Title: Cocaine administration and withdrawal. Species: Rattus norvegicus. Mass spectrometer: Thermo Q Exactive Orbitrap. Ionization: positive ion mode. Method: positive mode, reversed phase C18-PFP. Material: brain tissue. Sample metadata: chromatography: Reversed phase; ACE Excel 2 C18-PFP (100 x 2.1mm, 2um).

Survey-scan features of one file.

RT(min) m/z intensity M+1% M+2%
2.92 959.8 3.8e4 - -
2.92 587.1 3.6e4 - -
2.92 847.9 3.5e4 - -
2.92 219.1 3.4e4 - -
2.92 668.9 3.4e4 - -
2.92 896.2 3.4e4 70 -
2.92 736.4 3.0e4 - -
2.92 779.8 3.0e4 - -
2.92 958.9 2.7e4 - -
2.92 989.6 2.7e4 - -
2.92 741.3 2.6e4 - -
2.93 647.6 1.1e5 - -
2.93 195.2 1.0e5 - -
2.93 918.5 1.0e5 - -
2.93 649.2 9.4e4 - -
2.93 739.9 9.1e4 - -
2.93 938.5 7.5e4 40 27
2.93 726.5 6.7e4 - -
2.93 890.2 6.2e4 - -
2.93 838.5 5.8e4 - -
2.93 529.4 5.7e4 - -
2.93 718.6 5.5e4 - -
2.93 932.2 5.1e4 - -
2.93 917.5 5.1e4 - -
2.93 647.0 5.0e4 - -
2.93 640.8 4.0e4 - -
2.93 950.0 4.0e4 - -
2.93 902.0 3.9e4 - -
2.93 764.5 3.8e4 - -
2.93 951.4 3.7e4 - -
2.93 731.6 3.6e4 - -
2.93 658.1 3.6e4 - -
2.93 686.5 3.5e4 - -
2.93 730.9 3.4e4 - -
2.93 710.5 3.2e4 - -
2.93 92.5 3.2e4 - -
2.93 983.8 3.2e4 - -
2.93 834.9 3.2e4 - -
2.93 962.4 3.2e4 - -
2.93 661.4 2.9e4 - -
2.93 567.7 2.9e4 - -
2.93 914.8 2.8e4 - -
2.93 714.7 8.6e4 51 -
2.93 941.6 7.9e4 31 -
2.93 783.8 7.3e4 - -
2.93 816.8 7.0e4 - -
2.93 762.2 6.9e4 - -
2.93 605.3 6.9e4 - -
2.93 712.9 6.7e4 67 -
2.93 923.4 6.4e4 - -
2.93 656.4 6.2e4 45 -
2.93 883.3 6.2e4 - -
2.93 748.7 5.6e4 - -
2.93 975.8 5.4e4 - -
2.93 733.2 5.1e4 - -
2.93 630.6 5.1e4 - -
2.93 688.6 5.0e4 - -
2.93 903.1 5.0e4 - -
2.93 653.0 4.8e4 - -
2.93 886.6 4.7e4 76 -
2.93 652.3 4.7e4 - -
2.93 882.5 4.6e4 - -
2.93 602.7 4.4e4 - -
2.93 946.5 4.2e4 - -
2.93 852.2 4.0e4 - -
2.93 930.2 3.8e4 - -
2.93 843.6 3.8e4 - -
2.93 716.4 3.6e4 - -
2.93 935.1 3.3e4 - -
2.93 968.8 3.0e4 - -
2.93 945.1 3.0e4 - -
2.93 930.9 2.9e4 - -
2.93 913.4 2.9e4 - -
2.94 845.8 9.5e4 - -
2.94 746.6 8.6e4 - -
2.94 745.7 8.2e4 - -
2.94 754.1 7.4e4 - -
2.94 801.4 6.4e4 - -
2.94 601.6 6.3e4 - -
2.94 663.3 5.7e4 - -
2.94 805.6 5.1e4 - -
2.94 721.5 4.9e4 - -
2.94 712.6 4.7e4 - -
2.94 784.4 4.5e4 - -
2.94 791.4 4.3e4 - -
2.94 628.4 3.7e4 - -
2.94 233.3 3.6e4 - -
2.94 263.1 3.6e4 - -
2.94 795.4 3.4e4 - -
2.94 886.2 3.3e4 - -
2.94 956.7 3.3e4 - -
2.94 563.6 3.3e4 - -
2.94 904.6 3.2e4 - -
2.94 983.0 3.0e4 - -
2.94 643.5 2.7e4 - -
2.94 961.1 2.7e4 - -
2.94 888.3 2.6e4 - -
2.95 640.3 1.1e5 - -
2.95 659.8 7.4e4 - -
2.95 653.7 7.0e4 - -
2.95 689.3 5.6e4 - -
2.95 816.1 5.1e4 - -
2.95 623.3 4.3e4 - -
2.95 649.7 4.3e4 - -
2.95 846.5 3.6e4 - -
2.95 892.8 3.6e4 - -
2.95 586.6 3.4e4 - -
2.95 760.5 3.2e4 - -
2.95 868.7 2.6e4 - -
2.95 639.0 1.2e5 - -
2.95 798.2 1.1e5 - -
2.95 813.8 9.7e4 - -
2.95 816.4 7.1e4 - -
2.95 615.1 6.2e4 - -
2.95 680.6 5.4e4 - -
2.95 850.2 5.2e4 - -
2.95 664.4 4.9e4 - -
2.95 696.3 4.3e4 70 -
2.95 909.1 3.0e4 - -
2.95 869.2 2.9e4 - -
2.95 857.8 2.9e4 - -
2.96 511.0 9.3e4 - -
2.96 651.7 8.5e4 - -
2.96 722.4 8.2e4 - -
2.96 632.5 8.0e4 - -
2.96 843.1 7.0e4 - -
2.96 580.1 6.7e4 - -
2.96 664.0 5.6e4 - -
2.96 895.3 5.1e4 - -
2.96 732.5 4.8e4 - -
2.96 763.1 3.8e4 - -
2.96 646.3 3.8e4 - -
2.96 750.5 3.6e4 - -
2.96 543.3 3.5e4 - -
2.96 564.9 3.4e4 - -
2.96 676.0 2.7e4 - -
2.97 724.5 1.0e5 - -
2.97 637.6 5.9e4 - -
2.97 800.7 5.3e4 - -
2.97 730.2 4.9e4 - -
2.97 695.3 4.4e4 - -
2.97 564.6 4.3e4 - -
2.97 579.7 3.6e4 - -
2.97 838.3 2.7e4 - -
2.97 850.8 8.1e4 - -
2.97 597.5 7.3e4 - -
2.97 352.3 4.2e4 - -
2.97 644.3 3.8e4 - -
2.97 823.6 3.6e4 - -
2.97 716.1 3.6e4 - -
2.97 567.5 3.5e4 - -
2.97 556.7 3.4e4 - -
2.97 607.9 3.0e4 - -
2.97 698.2 2.8e4 - -
2.97 113.2 2.6e4 - -
2.97 243.2 2.6e4 - -
2.98 814.8 6.1e4 - -
2.98 660.9 5.7e4 - -
2.98 970.9 4.9e4 - -
2.98 656.0 4.9e4 - -
2.98 755.2 4.8e4 - -
2.98 559.8 4.6e4 - -
2.98 947.8 4.1e4 82 -
2.98 827.3 4.1e4 - -
2.98 692.7 3.7e4 - -
2.98 802.1 3.7e4 - -
2.98 262.1 3.5e4 - -
2.98 616.0 3.2e4 - -
2.98 842.1 3.1e4 - -
2.98 719.2 2.7e4 - -
2.98 248.2 2.6e4 - -
2.99 743.5 8.6e4 - -
2.99 216.1 7.5e4 - -
2.99 789.1 7.2e4 58 -
2.99 279.2 7.0e4 - -
2.99 559.4 4.9e4 48 -
2.99 841.4 4.9e4 - -
2.99 194.5 4.7e4 - -
2.99 280.2 4.0e4 - -
2.99 607.4 4.0e4 - -
2.99 878.1 2.8e4 - -
2.99 745.3 2.6e4 - -
2.99 535.0 2.6e4 - -
2.99 730.6 5.2e4 - -
2.99 813.1 5.0e4 - -
2.99 644.8 4.5e4 - -
2.99 728.3 4.3e4 - -
2.99 610.2 4.3e4 - -
2.99 863.8 3.8e4 - -
2.99 650.9 3.8e4 - -
2.99 861.9 3.4e4 - -
2.99 773.7 3.0e4 - -
2.99 317.3 2.6e4 - -
2.99 657.6 2.6e4 - -
3.00 673.3 9.7e4 - -
3.00 569.1 5.7e4 - -
3.00 611.5 5.2e4 - -
3.00 765.0 4.8e4 - -
3.00 105.1 4.4e4 - -
3.00 678.5 4.0e4 - -
